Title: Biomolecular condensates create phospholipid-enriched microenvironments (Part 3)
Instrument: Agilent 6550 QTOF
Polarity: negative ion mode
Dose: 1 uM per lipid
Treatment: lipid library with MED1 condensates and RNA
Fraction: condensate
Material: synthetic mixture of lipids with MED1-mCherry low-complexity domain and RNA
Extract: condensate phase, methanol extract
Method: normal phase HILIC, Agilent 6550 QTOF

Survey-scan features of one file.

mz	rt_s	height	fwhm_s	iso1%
346.016	541	7.4e3	10	-
399.015	541	7.2e3	25	-
617.047	541	6.5e3	13	-
381.012	541	6.2e3	7	-
438.014	542	1.8e4	16	40
352.057	542	1.3e4	7	-
570.699	542	1.0e4	5	81
166.017	542	9.7e3	19	-
405.015	542	8.4e3	18	-
709.091	542	7.2e3	9	-
702.014	542	7.0e3	4	-
431.017	542	6.9e3	21	-
421.016	542	6.6e3	13	-
505.016	542	5.8e3	13	-
517.036	542	5.8e3	8	-
330.893	543	1.4e4	16	-
990.420	543	1.1e4	9	-
420.009	543	1.0e4	12	-
393.015	543	8.6e3	18	-
307.006	543	7.8e3	15	-
296.922	543	7.7e3	13	-
197.019	543	7.1e3	10	-
473.016	543	7.0e3	8	-
253.915	544	3.2e4	19	-
369.994	544	2.2e4	8	-
968.438	544	1.8e4	9	58
392.017	544	1.4e4	21	-
156.928	544	1.4e4	18	-
703.009	544	1.2e4	8	-
285.004	544	1.0e4	23	-
270.988	544	1.0e4	17	-
304.019	544	9.5e3	9	-
705.015	544	9.2e3	7	-
269.004	544	9.1e3	17	-
297.159	544	8.3e3	19	-
283.013	544	7.4e3	13	-
426.990	544	7.3e3	8	-
645.068	544	7.3e3	7	-
365.013	544	6.1e3	7	-
467.026	545	2.0e4	7	-
449.018	545	1.5e4	20	-
359.006	545	1.4e4	7	-
326.992	545	1.2e4	8	-
423.012	545	8.6e3	26	-
707.013	545	7.2e3	6	-
153.024	545	7.0e3	12	-
236.005	545	6.9e3	16	-
523.005	545	6.7e3	7	-
288.008	545	6.2e3	5	-
97.961	546	2.0e4	20	-
466.973	546	1.5e4	7	-
317.033	546	1.4e4	13	-
370.057	546	1.2e4	22	-
610.071	546	1.0e4	6	-
324.023	546	9.2e3	16	-
192.911	546	7.9e3	17	-
632.070	546	7.5e3	12	-
369.060	547	3.6e4	21	-
464.975	547	2.5e4	12	-
195.906	547	2.3e4	22	-
699.010	547	1.4e4	8	52
212.980	547	8.4e3	7	-
721.001	547	8.1e3	9	-
508.044	547	7.9e3	12	-
241.008	547	7.9e3	10	-
473.021	547	7.7e3	11	-
468.016	547	7.0e3	6	-
437.017	547	6.6e3	14	-
226.007	547	6.4e3	13	-
94.981	548	3.0e4	89	-
716.996	548	2.6e4	10	49
374.014	548	1.8e4	23	-
196.904	548	1.2e4	19	-
302.009	548	1.1e4	15	-
738.980	548	9.6e3	10	-
740.979	548	8.9e3	8	-
447.023	548	8.3e3	11	-
384.999	548	7.8e3	6	-
451.006	548	7.6e3	10	-
351.049	549	3.8e4	19	27
323.022	549	2.4e4	22	36
419.035	549	1.7e4	22	-
338.009	549	1.4e4	12	-
343.013	549	1.1e4	12	-
890.961	549	9.5e3	9	-
892.960	549	8.3e3	8	-
469.013	549	8.0e3	18	-
520.972	549	7.5e3	9	-
257.004	549	7.4e3	7	-
289.005	549	7.3e3	9	-
556.967	549	6.5e3	5	-
353.341	549	6.2e3	6	-
186.975	550	3.1e4	81	-
173.959	550	2.6e4	37	-
253.002	550	2.1e4	25	-
168.991	550	2.0e4	74	-
276.998	550	1.3e4	11	-
546.950	550	1.2e4	12	-
388.026	550	8.6e3	24	-
146.046	550	8.0e3	11	-
115.040	550	7.0e3	7	-
384.959	550	7.0e3	5	-
443.014	550	6.1e3	10	-
301.016	550	5.9e3	7	-
475.014	550	5.8e3	7	-
247.057	551	3.2e4	13	-
342.013	551	2.6e4	23	-
215.014	551	1.6e4	21	-
374.897	551	1.6e4	17	-
272.887	551	1.2e4	18	-
304.077	551	1.1e4	11	-
413.022	551	1.0e4	19	-
288.950	551	9.9e3	20	-
288.890	551	9.1e3	14	-
634.063	551	7.7e3	18	-
487.020	551	7.5e3	23	-
934.924	551	7.1e3	7	-
378.018	551	7.0e3	11	-
123.043	551	6.1e3	10	-
284.011	551	5.8e3	6	-
121.041	552	3.9e4	9	-
154.948	552	2.7e4	87	-
325.181	552	2.5e4	61	-
350.915	552	2.1e4	12	-
258.921	552	1.2e4	16	-
306.908	552	1.1e4	19	-
202.946	552	1.1e4	19	-
335.902	552	1.1e4	7	-
303.003	552	1.1e4	11	-
324.918	552	1.0e4	19	-
216.992	552	9.6e3	12	-
447.029	552	9.6e3	4	-
341.096	552	9.1e3	8	-
207.006	552	8.9e3	20	-
195.065	552	7.8e3	5	-
156.029	552	7.4e3	4	-
139.014	552	7.4e3	11	-
936.920	552	7.3e3	4	-
493.014	552	7.0e3	11	-
395.244	552	6.9e3	13	-
289.240	552	6.4e3	5	-
236.103	552	6.3e3	11	-
531.013	552	5.8e3	11	-
493.077	553	2.3e4	10	-
454.000	553	2.2e4	19	44
430.835	553	1.9e4	7	-
116.035	553	1.7e4	24	-
290.006	553	1.5e4	17	-
260.088	553	1.5e4	9	-
352.858	553	1.4e4	7	-
434.861	553	1.4e4	20	-
358.055	553	1.1e4	22	-
282.032	553	1.1e4	51	-
396.865	553	1.0e4	5	-
474.842	553	1.0e4	5	-
235.922	553	9.9e3	21	-
620.927	553	9.5e3	7	-
376.996	553	9.2e3	9	-
138.020	553	9.1e3	27	-
224.022	553	8.9e3	22	-
268.014	553	8.0e3	22	-
283.016	553	7.4e3	7	-
264.019	553	7.1e3	11	-
287.011	553	7.0e3	4	-
203.027	553	7.0e3	6	-
331.026	554	3.5e4	8	25
145.040	554	3.3e4	13	-
208.935	554	2.4e4	6	-
275.050	554	2.3e4	17	-
345.042	554	2.3e4	19	-
307.191	554	2.3e4	70	-
419.174	554	2.0e4	35	-
287.088	554	1.7e4	13	-
237.113	554	1.7e4	35	-
157.006	554	1.6e4	7	-
307.156	554	1.5e4	46	-
333.030	554	1.4e4	20	-
467.140	554	1.3e4	8	-
435.082	554	1.3e4	24	-
201.051	554	1.2e4	6	-
497.152	554	1.2e4	8	-
34.968	554	1.2e4	29	-
126.092	554	1.0e4	6	-
281.068	554	8.6e3	18	-
208.024	554	8.6e3	22	-
60.017	555	3.8e4	177	-
306.962	555	1.9e4	25	-
265.146	555	1.7e4	70	-
248.081	555	1.7e4	20	-
353.212	555	1.5e4	11	-
210.932	555	1.2e4	6	-
387.024	556	3.5e4	27	-
247.940	556	1.8e4	24	-
234.999	556	1.7e4	70	-
349.061	558	2.3e4	4	-
655.168	563	3.5e4	12	-
523.152	571	2.9e4	5	-
61.988	571	2.6e4	36	-
283.053	572	2.5e4	5	-
138.986	572	2.3e4	15	-
